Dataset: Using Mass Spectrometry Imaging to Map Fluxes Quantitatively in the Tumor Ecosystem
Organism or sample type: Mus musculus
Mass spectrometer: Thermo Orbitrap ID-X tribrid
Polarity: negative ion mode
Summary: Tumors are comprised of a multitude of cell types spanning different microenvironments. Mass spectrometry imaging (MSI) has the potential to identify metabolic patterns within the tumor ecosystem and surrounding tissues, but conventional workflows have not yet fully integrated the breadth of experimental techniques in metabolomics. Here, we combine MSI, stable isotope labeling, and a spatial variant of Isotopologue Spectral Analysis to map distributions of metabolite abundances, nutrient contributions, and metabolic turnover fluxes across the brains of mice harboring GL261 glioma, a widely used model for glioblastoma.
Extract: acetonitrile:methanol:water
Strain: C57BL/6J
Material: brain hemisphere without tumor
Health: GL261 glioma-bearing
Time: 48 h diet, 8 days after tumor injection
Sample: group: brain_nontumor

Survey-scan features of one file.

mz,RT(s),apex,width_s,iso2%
95.980,36,2.0e4,16,-
89.941,36,1.6e3,10,-
722.467,41,1.7e4,5,-
279.163,43,2.2e4,12,-
243.197,45,2.6e4,8,-
85.029,45,2.4e4,11,-
237.125,45,2.3e4,17,-
154.063,45,2.2e4,8,-
70.312,45,2.1e4,8,-
76.059,45,1.8e4,7,-
77.970,45,1.2e4,14,-
271.228,46,2.5e4,12,-
96.977,46,1.8e4,29,-
239.060,48,2.6e4,7,-
211.170,48,2.5e4,7,-
223.028,48,2.5e4,10,-
165.041,48,2.4e4,13,-
742.540,48,2.3e4,8,-
205.123,48,2.2e4,5,-
104.043,48,1.5e4,16,-
74.991,48,1.1e4,13,-
351.217,50,2.5e4,5,-
213.015,50,2.3e4,7,-
726.541,50,2.1e4,7,-
211.134,50,2.0e4,10,-
689.536,50,2.0e4,7,-
336.327,50,2.0e4,8,-
101.024,50,1.8e4,21,-
895.591,50,1.7e4,7,-
231.124,50,9.1e3,10,-
164.080,51,2.4e4,7,-
846.585,51,2.4e4,8,-
181.123,51,1.6e4,8,-
243.124,51,8.8e3,10,-
571.287,51,8.6e3,7,-
223.098,51,8.5e3,7,-
213.113,53,2.2e4,10,-
85.029,53,2.0e4,15,-
197.118,53,2.0e4,7,-
818.554,53,1.7e4,7,-
